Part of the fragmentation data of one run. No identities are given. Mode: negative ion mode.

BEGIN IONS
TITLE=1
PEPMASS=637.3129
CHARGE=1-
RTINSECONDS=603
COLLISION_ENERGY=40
78.958 536
110.975 48
115.920 39
142.941 39
152.995 999
171.005 41
186.826 39
220.877 51
220.896 101
220.918 89
220.948 46
267.232 232
285.117 44
361.817 52
415.297 43
421.236 226
575.315 113
625.595 50
END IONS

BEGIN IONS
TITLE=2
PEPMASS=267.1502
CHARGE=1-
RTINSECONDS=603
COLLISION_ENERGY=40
267.151 8
267.162 8
267.233 999
267.287 7
267.301 7
END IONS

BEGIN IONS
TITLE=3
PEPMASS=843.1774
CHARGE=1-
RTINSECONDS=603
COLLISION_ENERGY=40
78.958 69
90.094 54
107.060 52
112.984 657
180.972 82
248.960 158
267.233 999
435.249 108
478.691 59
503.238 384
600.692 60
614.644 61
END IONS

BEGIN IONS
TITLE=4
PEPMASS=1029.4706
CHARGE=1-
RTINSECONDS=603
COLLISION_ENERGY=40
78.958 46
79.984 13
110.984 39
112.984 31
152.149 13
185.020 16
224.747 14
224.836 20
267.233 999
268.236 36
435.251 395
435.315 27
436.250 18
503.238 234
575.672 14
893.488 72
895.546 15
913.286 14
END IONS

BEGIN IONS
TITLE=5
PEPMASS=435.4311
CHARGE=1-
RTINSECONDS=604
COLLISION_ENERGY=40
78.958 27
110.984 24
167.011 13
185.021 26
267.162 11
267.233 999
268.236 81
END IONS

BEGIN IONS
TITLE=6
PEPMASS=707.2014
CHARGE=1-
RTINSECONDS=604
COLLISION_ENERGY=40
78.958 40
110.984 31
112.984 333
136.884 15
159.950 15
167.010 43
180.972 44
185.021 22
267.233 999
268.237 45
435.252 236
503.238 375
503.322 24
504.246 20
524.409 20
613.424 17
END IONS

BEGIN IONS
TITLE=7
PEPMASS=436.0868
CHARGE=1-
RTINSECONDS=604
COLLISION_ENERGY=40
78.958 38
110.984 32
167.010 15
185.021 33
218.806 14
267.233 999
268.237 602
END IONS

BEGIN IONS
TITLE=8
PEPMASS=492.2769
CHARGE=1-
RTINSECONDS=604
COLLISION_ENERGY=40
78.958 138
140.011 47
152.995 27
196.037 89
214.048 20
218.257 13
267.233 57
295.185 11
295.264 999
296.267 29
END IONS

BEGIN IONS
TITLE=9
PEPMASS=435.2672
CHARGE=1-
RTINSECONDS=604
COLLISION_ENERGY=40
78.958 25
110.984 22
167.011 12
185.021 28
267.233 999
267.304 11
268.237 45
END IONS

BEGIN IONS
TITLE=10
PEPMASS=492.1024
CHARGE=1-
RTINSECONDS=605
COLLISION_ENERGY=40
78.958 163
140.011 45
152.995 28
196.037 89
214.048 21
218.266 11
267.233 42
295.264 999
295.345 13
296.268 12
END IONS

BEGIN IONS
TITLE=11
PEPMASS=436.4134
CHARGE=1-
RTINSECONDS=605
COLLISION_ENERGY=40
67.058 13
78.958 28
110.984 26
167.010 12
185.021 30
219.224 16
267.233 272
268.237 999
268.262 21
269.239 44
END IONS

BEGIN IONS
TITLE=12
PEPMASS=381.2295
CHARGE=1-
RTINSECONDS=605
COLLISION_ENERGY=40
78.958 160
79.956 53
96.959 545
122.975 26
152.995 310
217.773 164
217.800 110
340.988 25
381.233 999
END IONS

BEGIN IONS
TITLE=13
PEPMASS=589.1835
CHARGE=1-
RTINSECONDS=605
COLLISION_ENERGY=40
78.958 26
100.933 124
112.984 999
115.919 460
130.943 355
152.995 44
175.827 17
180.972 141
217.747 41
217.784 103
220.887 37
220.908 37
248.960 496
250.943 25
267.230 21
302.107 20
316.948 272
END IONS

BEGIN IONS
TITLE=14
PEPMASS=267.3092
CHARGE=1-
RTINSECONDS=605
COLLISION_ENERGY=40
267.166 7
267.180 6
267.233 999
267.286 5
267.305 10
END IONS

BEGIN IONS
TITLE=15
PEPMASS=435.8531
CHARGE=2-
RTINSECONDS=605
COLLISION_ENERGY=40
66.807 14
78.958 21
110.984 22
167.010 11
185.021 26
218.695 18
267.164 13
267.233 999
268.236 132
END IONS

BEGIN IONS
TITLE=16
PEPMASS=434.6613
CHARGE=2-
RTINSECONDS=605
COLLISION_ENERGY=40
66.807 14
78.958 16
110.984 16
167.011 10
185.021 21
218.694 22
267.233 999
267.304 10
END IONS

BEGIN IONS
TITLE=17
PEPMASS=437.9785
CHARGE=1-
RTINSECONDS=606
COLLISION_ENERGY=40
78.958 48
110.984 35
167.010 11
185.021 27
187.026 17
267.233 524
268.236 513
269.239 999
270.242 80
END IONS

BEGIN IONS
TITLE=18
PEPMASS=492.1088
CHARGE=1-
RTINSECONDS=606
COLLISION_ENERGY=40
78.958 132
140.011 47
152.995 17
196.037 89
214.048 22
267.232 16
295.185 12
295.264 999
296.266 20
END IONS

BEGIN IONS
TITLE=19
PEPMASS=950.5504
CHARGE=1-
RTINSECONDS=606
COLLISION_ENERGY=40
78.958 227
110.984 23
140.011 57
152.994 27
185.021 21
196.038 85
214.048 18
267.233 766
267.281 12
268.237 27
295.184 12
295.264 999
295.303 13
296.266 45
435.183 17
435.251 336
436.260 14
492.310 737
493.312 46
950.550 138
END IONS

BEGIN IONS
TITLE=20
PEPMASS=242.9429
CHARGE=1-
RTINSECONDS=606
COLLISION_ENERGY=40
118.965 155
131.037 25
146.960 739
151.105 25
160.975 32
174.955 999
178.872 28
202.993 35
222.999 64
END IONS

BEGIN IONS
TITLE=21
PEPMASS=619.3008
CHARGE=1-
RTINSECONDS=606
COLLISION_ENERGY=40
76.989 36
78.958 675
96.968 63
100.954 34
113.993 38
152.995 999
267.232 41
421.236 570
483.279 49
502.877 40
619.301 103
END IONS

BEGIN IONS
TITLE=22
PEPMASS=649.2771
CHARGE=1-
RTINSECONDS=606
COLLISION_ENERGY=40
78.958 999
152.995 697
171.005 445
175.993 57
224.841 66
267.234 81
315.176 55
382.923 51
421.236 134
649.275 272
END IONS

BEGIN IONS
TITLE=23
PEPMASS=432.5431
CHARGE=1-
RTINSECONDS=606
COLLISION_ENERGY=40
91.930 261
181.832 281
218.261 999
296.268 458
END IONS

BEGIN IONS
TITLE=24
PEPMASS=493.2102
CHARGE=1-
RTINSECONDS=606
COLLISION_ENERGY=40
74.065 12
78.958 186
140.011 49
152.994 18
196.038 88
197.041 22
214.048 17
267.232 14
295.264 307
296.268 999
296.347 11
297.271 16
END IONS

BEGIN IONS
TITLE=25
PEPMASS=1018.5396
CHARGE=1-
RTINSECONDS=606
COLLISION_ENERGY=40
78.958 229
110.985 30
140.011 39
152.996 38
153.856 29
196.037 82
228.148 29
264.728 27
267.233 852
268.238 42
295.264 999
296.269 61
304.994 31
431.821 31
435.252 297
492.310 568
503.242 68
560.298 71
950.556 172
950.805 33
970.043 37
END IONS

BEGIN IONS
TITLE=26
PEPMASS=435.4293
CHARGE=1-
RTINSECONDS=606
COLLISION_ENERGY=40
78.958 26
110.984 19
167.011 14
185.021 27
218.059 13
267.165 12
267.233 999
267.321 11
268.237 61
END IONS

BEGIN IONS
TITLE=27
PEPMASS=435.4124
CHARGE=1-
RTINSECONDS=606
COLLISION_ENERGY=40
78.958 27
110.984 23
167.011 11
185.021 27
267.234 999
267.304 13
268.236 75
END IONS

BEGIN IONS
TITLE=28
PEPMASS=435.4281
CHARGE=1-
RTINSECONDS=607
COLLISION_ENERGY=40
78.958 26
110.984 24
167.010 11
185.021 31
217.762 12
267.234 999
267.302 11
268.237 49
END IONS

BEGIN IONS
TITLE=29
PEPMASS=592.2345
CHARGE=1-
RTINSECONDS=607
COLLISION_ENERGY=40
78.958 999
96.968 47
99.924 119
100.932 35
114.948 52
115.919 113
116.928 32
141.959 89
150.980 36
152.995 650
178.884 151
179.892 146
180.900 61
181.908 31
196.894 212
205.931 50
235.918 46
267.233 523
275.729 29
279.233 42
292.061 57
295.264 182
449.270 46
515.185 27
532.193 35
556.219 75
574.229 76
592.238 611
END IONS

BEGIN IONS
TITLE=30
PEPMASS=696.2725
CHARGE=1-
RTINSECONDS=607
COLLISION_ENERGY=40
68.908 17
78.958 194
112.984 146
140.011 54
155.846 19
196.037 162
295.226 40
295.264 999
296.266 25
492.310 610
492.387 33
560.295 190
END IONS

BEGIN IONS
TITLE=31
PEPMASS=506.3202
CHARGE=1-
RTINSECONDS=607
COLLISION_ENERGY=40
78.958 175
152.995 213
182.021 14
210.053 15
218.168 12
218.206 12
238.048 48
256.060 11
267.164 12
267.233 999
268.237 38
295.264 184
END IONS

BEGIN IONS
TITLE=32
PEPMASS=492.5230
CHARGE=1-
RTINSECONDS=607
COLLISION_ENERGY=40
78.958 130
140.011 52
152.994 16
196.037 96
214.048 17
295.264 999
295.346 10
296.267 52
END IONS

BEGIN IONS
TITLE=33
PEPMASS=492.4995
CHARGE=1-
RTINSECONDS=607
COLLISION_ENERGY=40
78.958 149
140.011 46
152.995 15
196.037 87
214.049 20
218.268 10
295.264 999
295.345 12
296.267 53
END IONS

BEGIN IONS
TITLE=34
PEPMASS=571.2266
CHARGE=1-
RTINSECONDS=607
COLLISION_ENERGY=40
78.958 42
110.984 34
112.984 35
167.011 32
185.021 35
267.233 999
268.237 36
435.252 424
436.256 11
503.239 207
END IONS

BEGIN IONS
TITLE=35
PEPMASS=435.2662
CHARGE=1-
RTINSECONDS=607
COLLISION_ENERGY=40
78.958 33
110.984 28
167.010 13
185.021 28
267.233 999
267.302 12
268.236 33
END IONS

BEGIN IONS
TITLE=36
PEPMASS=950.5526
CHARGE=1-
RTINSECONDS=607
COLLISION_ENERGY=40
78.958 256
110.984 27
140.011 65
152.995 17
185.022 20
196.037 91
214.048 12
218.264 25
267.233 739
268.236 26
295.264 999
295.303 17
295.344 10
296.268 46
435.252 324
436.255 18
492.310 698
493.313 32
694.557 10
950.550 157
END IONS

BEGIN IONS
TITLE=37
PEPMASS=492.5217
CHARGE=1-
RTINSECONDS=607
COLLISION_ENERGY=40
78.958 130
140.011 40
152.995 14
196.037 89
214.048 19
295.182 10
295.264 999
296.267 55
END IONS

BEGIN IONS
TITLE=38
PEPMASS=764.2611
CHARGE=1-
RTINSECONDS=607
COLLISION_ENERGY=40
78.958 187
112.984 376
122.880 35
140.011 72
180.972 51
196.037 198
198.806 36
295.264 999
363.251 44
378.939 48
492.310 398
560.296 362
END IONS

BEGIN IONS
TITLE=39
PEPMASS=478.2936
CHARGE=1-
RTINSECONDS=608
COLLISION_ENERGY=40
64.082 89
78.958 765
149.991 74
152.995 385
178.818 91
224.838 128
253.218 397
267.234 399
274.890 91
281.248 999
341.767 84
END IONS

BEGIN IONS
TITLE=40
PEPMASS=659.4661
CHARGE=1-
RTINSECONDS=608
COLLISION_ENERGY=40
78.958 231
112.984 146
152.994 101
204.899 83
217.910 90
218.262 235
232.135 81
232.229 101
239.124 83
253.218 999
255.233 390
523.002 85
659.463 239
END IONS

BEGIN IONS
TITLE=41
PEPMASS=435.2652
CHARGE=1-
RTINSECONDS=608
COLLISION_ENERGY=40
78.958 35
110.984 19
185.021 25
217.823 10
217.850 15
267.162 11
267.233 999
268.236 37
END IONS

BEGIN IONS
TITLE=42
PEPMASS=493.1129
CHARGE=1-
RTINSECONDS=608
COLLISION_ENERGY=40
78.958 150
140.011 50
152.994 19
196.037 118
197.041 11
214.048 25
218.264 19
295.264 999
296.267 480
END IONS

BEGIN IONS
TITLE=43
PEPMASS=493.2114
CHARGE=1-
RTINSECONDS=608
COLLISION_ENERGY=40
74.066 12
78.958 200
122.000 11
140.011 61
152.995 18
196.038 84
197.041 21
214.048 21
218.263 21
224.838 11
267.233 12
295.226 11
295.264 324
296.268 999
END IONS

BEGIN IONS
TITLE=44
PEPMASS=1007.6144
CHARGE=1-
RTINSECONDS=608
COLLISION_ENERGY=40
78.958 212
122.000 13
140.011 54
152.995 22
196.037 80
214.048 17
221.117 15
267.234 16
295.264 999
296.268 56
492.191 12
492.310 763
493.313 46
725.965 12
1007.604 114
END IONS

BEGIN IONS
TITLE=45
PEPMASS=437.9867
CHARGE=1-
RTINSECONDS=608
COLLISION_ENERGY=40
78.958 51
110.984 34
167.011 12
185.021 21
186.025 15
187.026 14
267.233 536
268.236 481
269.148 11
269.239 999
269.309 13
270.242 79
END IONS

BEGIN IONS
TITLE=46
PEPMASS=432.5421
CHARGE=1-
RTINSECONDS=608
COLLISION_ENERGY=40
62.755 97
118.702 89
141.704 90
143.504 100
152.994 92
189.072 91
218.374 999
296.269 121
303.457 132
END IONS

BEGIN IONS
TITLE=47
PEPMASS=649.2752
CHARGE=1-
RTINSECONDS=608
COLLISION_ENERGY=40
51.931 48
78.958 999
88.035 50
96.969 71
115.919 55
139.951 53
152.995 693
171.006 445
421.235 111
437.942 56
649.276 322
END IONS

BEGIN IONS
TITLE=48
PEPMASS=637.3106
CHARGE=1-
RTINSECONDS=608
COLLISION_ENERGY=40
63.013 65
78.958 693
96.968 111
110.975 74
131.833 74
131.846 72
152.995 999
171.006 86
189.228 64
189.778 87
219.212 245
219.239 379
267.233 205
352.794 76
378.988 75
388.939 79
421.239 195
499.515 75
575.313 149
END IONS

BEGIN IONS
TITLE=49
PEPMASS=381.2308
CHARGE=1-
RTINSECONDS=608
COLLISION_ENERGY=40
78.958 262
79.956 60
96.959 572
122.975 39
152.995 476
220.793 34
233.735 37
348.157 32
366.226 37
381.234 999
END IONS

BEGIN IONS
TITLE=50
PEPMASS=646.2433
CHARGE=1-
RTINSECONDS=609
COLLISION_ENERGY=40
78.958 112
87.050 69
100.933 235
102.955 149
115.920 999
130.141 72
130.943 868
152.995 99
224.835 150
279.970 95
417.346 78
504.534 91
END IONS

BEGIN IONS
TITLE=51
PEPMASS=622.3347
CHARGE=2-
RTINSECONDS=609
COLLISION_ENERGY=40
140.010 79
152.995 999
164.926 234
196.037 220
224.706 67
267.234 846
289.045 80
298.001 223
306.834 86
415.196 192
558.286 129
576.265 523
590.309 296
622.338 764
681.491 80
689.507 93
696.191 122
1008.287 95
1182.004 95
END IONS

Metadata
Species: Edwardsiella tarda
MS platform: Agilent 6470A
Sample: treatment: exogenous L-arginine; material: Bacterial cells; time: 5 h; medium: M9 minimal medium; strain: ATCC 15947; chromatography: Normal phase; Agilent ZORBAX Eclipse Plus C18 (100 x 2.1 mm, 3.5 µm)
Dataset: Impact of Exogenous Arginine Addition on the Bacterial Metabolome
